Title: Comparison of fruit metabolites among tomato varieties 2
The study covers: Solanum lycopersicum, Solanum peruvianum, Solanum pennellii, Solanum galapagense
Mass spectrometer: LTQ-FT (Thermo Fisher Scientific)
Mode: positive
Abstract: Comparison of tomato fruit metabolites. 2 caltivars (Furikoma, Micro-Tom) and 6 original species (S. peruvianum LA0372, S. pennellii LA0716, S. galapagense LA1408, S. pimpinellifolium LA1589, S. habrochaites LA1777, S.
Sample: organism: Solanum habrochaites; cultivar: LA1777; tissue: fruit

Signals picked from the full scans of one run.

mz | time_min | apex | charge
759.231 | 17.27 | 2.3e4 | -
376.165 | 17.27 | 1.9e4 | -
378.108 | 17.27 | 1.8e4 | -
308.001 | 17.27 | 1.4e4 | -
408.181 | 17.30 | 7.8e4 | -
549.256 | 17.30 | 5.1e4 | -
343.100 | 17.34 | 6.0e4 | -
367.197 | 17.34 | 5.4e4 | -
355.103 | 17.34 | 2.4e4 | -
380.037 | 17.37 | 8.9e3 | -
217.154 | 17.40 | 6.3e4 | -
518.251 | 17.40 | 4.8e4 | -
249.207 | 17.40 | 2.5e4 | -
518.242 | 17.40 | 1.2e4 | -
236.114 | 17.40 | 1.1e4 | -
550.233 | 17.40 | 1.0e4 | -
327.107 | 17.43 | 3.9e4 | -
540.947 | 17.43 | 2.6e4 | -
1103.706 | 17.43 | 1.1e4 | -
202.134 | 17.45 | 5.5e4 | -
217.156 | 17.45 | 2.3e4 | -
381.036 | 17.45 | 1.9e4 | -
207.159 | 17.45 | 1.2e4 | -
223.373 | 17.45 | 9.4e3 | -
543.255 | 17.48 | 5.0e4 | -
367.198 | 17.48 | 3.6e4 | -
935.382 | 17.48 | 2.9e4 | -
294.264 | 17.48 | 2.0e4 | -
469.354 | 17.48 | 2.0e4 | -
543.282 | 17.48 | 1.6e4 | -
344.130 | 17.48 | 8.3e3 | -
236.184 | 17.51 | 4.5e4 | -
376.042 | 17.51 | 2.9e4 | -
345.118 | 17.51 | 2.2e4 | -
266.233 | 17.51 | 2.0e4 | -
198.185 | 17.51 | 1.5e4 | -
525.271 | 17.51 | 9.4e3 | -
408.180 | 17.54 | 7.6e4 | -
379.039 | 17.54 | 5.8e4 | -
534.282 | 17.54 | 3.8e4 | -
447.222 | 17.54 | 3.6e4 | -
610.274 | 17.54 | 2.2e4 | -
382.030 | 17.54 | 1.1e4 | -
1101.661 | 17.54 | 7.0e3 | -
540.613 | 17.56 | 4.1e4 | -
235.178 | 17.56 | 2.7e4 | -
579.228 | 17.59 | 6.0e4 | -
810.398 | 17.59 | 2.6e4 | -
469.239 | 17.59 | 2.4e4 | -
487.256 | 17.59 | 1.1e4 | -
472.245 | 17.62 | 3.4e4 | -
569.261 | 17.62 | 2.4e4 | -
363.165 | 17.62 | 2.3e4 | -
610.213 | 17.62 | 1.3e4 | -
252.217 | 17.62 | 1.1e4 | -
610.296 | 17.62 | 1.1e4 | -
300.108 | 17.65 | 7.7e4 | -
356.106 | 17.65 | 5.2e4 | -
447.223 | 17.65 | 3.8e4 | -
377.042 | 17.67 | 5.1e4 | -
406.165 | 17.67 | 1.4e4 | -
810.435 | 17.67 | 1.3e4 | 2
363.155 | 17.67 | 8.6e3 | -
607.260 | 17.70 | 3.9e4 | -
554.178 | 17.70 | 2.3e4 | -
1119.727 | 17.70 | 1.2e4 | -
142.098 | 17.73 | 5.2e4 | -
654.204 | 17.73 | 3.9e4 | -
224.186 | 17.73 | 1.4e4 | -
769.330 | 17.76 | 4.6e4 | -
217.155 | 17.76 | 2.3e4 | -
261.134 | 17.78 | 4.0e4 | -
987.467 | 17.78 | 2.4e4 | -
217.155 | 17.81 | 6.6e4 | -
728.176 | 17.81 | 2.8e4 | 2
355.087 | 17.81 | 1.8e4 | -
372.125 | 17.81 | 1.7e4 | -
356.110 | 17.83 | 6.0e4 | -
908.286 | 17.83 | 2.7e4 | -
294.264 | 17.83 | 2.1e4 | -
400.161 | 17.83 | 2.1e4 | -
747.157 | 17.83 | 2.0e4 | -
736.664 | 17.83 | 1.3e4 | -
726.203 | 17.83 | 1.1e4 | -
540.603 | 17.83 | 8.7e3 | -
1063.298 | 17.86 | 5.6e4 | 1
987.968 | 17.86 | 2.6e4 | -
1495.788 | 17.86 | 1.8e4 | -
1087.260 | 17.86 | 1.8e4 | -
731.182 | 17.86 | 1.6e4 | -
963.382 | 17.88 | 6.2e4 | 1
504.264 | 17.88 | 6.2e4 | -
534.283 | 17.88 | 2.8e4 | -
551.125 | 17.88 | 2.3e4 | -
402.576 | 17.88 | 1.6e4 | -
559.111 | 17.88 | 1.2e4 | -
610.179 | 17.90 | 2.1e4 | -
258.568 | 17.90 | 1.5e4 | -
239.212 | 17.90 | 1.5e4 | -
380.037 | 17.90 | 8.4e3 | -
